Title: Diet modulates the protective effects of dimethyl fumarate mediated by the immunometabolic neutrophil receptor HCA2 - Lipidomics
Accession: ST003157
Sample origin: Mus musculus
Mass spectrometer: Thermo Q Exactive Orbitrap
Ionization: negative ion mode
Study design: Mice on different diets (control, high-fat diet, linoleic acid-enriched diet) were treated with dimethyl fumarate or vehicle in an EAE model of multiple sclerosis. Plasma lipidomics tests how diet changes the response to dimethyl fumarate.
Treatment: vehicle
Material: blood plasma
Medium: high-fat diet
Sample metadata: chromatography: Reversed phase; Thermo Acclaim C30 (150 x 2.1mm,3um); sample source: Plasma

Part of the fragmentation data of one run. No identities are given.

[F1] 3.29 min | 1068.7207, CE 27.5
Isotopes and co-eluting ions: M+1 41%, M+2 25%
mz	RelativeIntensity %
91.973	16
92.888	7
224.070	15
255.233	80
288.292	87
480.310	100
513.369	100

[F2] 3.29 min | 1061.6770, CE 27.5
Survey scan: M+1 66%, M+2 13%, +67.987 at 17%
mz	RelativeIntensity %
224.069	14
255.233	85
281.217	4
281.249	90
480.310	97
480.379	4
506.251	5
506.325	100

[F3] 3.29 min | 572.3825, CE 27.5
mz	RelativeIntensity %
224.071	9
287.286	100
512.363	28

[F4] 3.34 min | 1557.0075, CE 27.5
mz	RelativeIntensity %
108.843	40
121.350	52
152.569	55
154.242	46
255.231	72
335.989	87
523.251	77
541.716	79
987.175	100

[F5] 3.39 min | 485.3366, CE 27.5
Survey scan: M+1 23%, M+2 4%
mz	RelativeIntensity %
196.039	10
288.293	100
485.337	7

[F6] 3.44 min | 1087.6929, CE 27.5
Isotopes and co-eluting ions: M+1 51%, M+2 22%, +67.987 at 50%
mz	RelativeIntensity %
91.977	35
281.248	76
506.325	100
726.395	32

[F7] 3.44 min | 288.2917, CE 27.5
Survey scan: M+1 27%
mz	RelativeIntensity %
50.052	7
56.846	7
91.976	14
141.472	9
199.465	10
288.293	100

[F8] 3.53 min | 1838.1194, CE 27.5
mz	RelativeIntensity %
128.974	47
206.392	58
223.462	67
235.921	67
282.575	68
605.234	97
712.902	89
976.410	92
1834.231	100

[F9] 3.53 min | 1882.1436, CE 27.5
mz	RelativeIntensity %
239.507	64
257.712	67
277.764	66
318.764	69
526.178	77
556.282	83
1416.731	100

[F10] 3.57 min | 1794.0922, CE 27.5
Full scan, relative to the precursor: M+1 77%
mz	RelativeIntensity %
123.481	44
133.000	49
153.147	52
201.454	58
212.186	63
241.770	66
301.875	65
304.782	65
459.100	67
557.436	88
954.852	100
1221.627	96

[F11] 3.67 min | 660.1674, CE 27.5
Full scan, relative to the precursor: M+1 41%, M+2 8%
mz	RelativeIntensity %
66.910	5
91.977	11
352.777	5
511.160	21
525.175	6
526.184	27
570.171	36
590.108	5
602.163	100
647.458	5

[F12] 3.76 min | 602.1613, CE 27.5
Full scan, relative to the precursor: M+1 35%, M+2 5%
mz	RelativeIntensity %
91.975	100
152.997	73
169.158	34
172.795	35
185.005	32
284.266	43
296.990	37
325.338	35
426.324	36
542.380	48

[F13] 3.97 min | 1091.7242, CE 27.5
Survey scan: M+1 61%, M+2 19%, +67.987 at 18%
mz	RelativeIntensity %
224.070	8
283.265	99
508.341	100

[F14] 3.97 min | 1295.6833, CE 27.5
mz	RelativeIntensity %
91.977	93
112.987	100
630.623	17
884.487	20
1289.923	19

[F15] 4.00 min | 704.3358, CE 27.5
mz	RelativeIntensity %
53.071	13
91.975	100
120.122	16
122.018	15
219.882	18
310.207	20
323.078	15
463.563	18
487.492	18

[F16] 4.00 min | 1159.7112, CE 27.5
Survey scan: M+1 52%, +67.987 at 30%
mz	RelativeIntensity %
91.975	13
112.987	100
283.264	17
508.340	15

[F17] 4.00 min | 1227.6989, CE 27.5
mz	RelativeIntensity %
91.975	51
112.987	100
144.069	5
168.886	5
242.205	5
273.842	5
383.401	6
416.409	7
451.095	7
508.340	9
526.983	6
718.003	6
805.848	6
873.773	7
927.772	6
1072.831	6

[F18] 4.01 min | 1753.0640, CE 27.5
mz	RelativeIntensity %
200.238	71
227.975	81
278.124	70
283.265	87
326.615	74
338.314	84
404.227	77
501.767	86
633.535	100

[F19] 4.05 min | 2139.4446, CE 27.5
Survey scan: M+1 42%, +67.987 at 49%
mz	RelativeIntensity %
224.070	5
283.265	60
284.266	6
508.341	100
509.345	15

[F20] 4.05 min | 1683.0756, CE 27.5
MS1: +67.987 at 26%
mz	RelativeIntensity %
124.467	7
131.090	6
183.042	8
197.592	8
203.296	7
265.218	8
283.265	57
508.341	100
552.516	12
605.944	12
990.730	14
1335.041	16
1502.660	18

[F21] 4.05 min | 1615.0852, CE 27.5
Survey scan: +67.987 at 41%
mz	RelativeIntensity %
224.070	5
283.265	67
508.341	100

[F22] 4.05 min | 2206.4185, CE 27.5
mz	RelativeIntensity %
283.266	44
318.022	10
508.341	100
919.449	17
990.054	15
1266.937	14

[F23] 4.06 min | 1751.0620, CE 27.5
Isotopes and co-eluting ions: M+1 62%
mz	RelativeIntensity %
138.465	44
180.975	41
295.186	53
489.419	58
508.343	100
902.410	81
1475.818	70
1512.629	78

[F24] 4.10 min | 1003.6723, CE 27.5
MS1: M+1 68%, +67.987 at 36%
mz	RelativeIntensity %
91.973	11
196.039	7
283.264	100
480.310	45

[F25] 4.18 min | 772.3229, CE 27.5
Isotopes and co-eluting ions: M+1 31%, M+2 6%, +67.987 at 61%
mz	RelativeIntensity %
79.043	25
91.978	85
112.987	100
122.076	24
122.088	24
268.193	26
361.828	31
464.660	33
715.859	36

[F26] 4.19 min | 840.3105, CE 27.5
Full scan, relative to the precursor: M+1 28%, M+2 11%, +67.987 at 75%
mz	RelativeIntensity %
90.983	17
91.973	67
99.031	20
112.987	100
157.826	19
505.982	24
523.925	26

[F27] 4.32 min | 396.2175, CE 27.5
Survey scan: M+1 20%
mz	RelativeIntensity %
85.072	2
91.975	7
270.713	2
370.101	2
396.218	100

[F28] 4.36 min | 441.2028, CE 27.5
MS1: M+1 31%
mz	RelativeIntensity %
61.926	11
89.020	13
89.025	48
91.975	26
149.875	10
206.957	10
254.072	14
306.163	10
441.204	100

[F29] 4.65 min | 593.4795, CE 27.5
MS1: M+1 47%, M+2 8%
mz	RelativeIntensity %
57.018	4
65.945	5
91.974	17
116.021	4
138.136	4
152.198	5
258.239	5
557.451	6
575.470	12
593.479	100

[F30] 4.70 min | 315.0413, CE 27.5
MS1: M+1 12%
mz	RelativeIntensity %
182.869	1
199.032	2
271.052	10
289.062	3
315.042	100
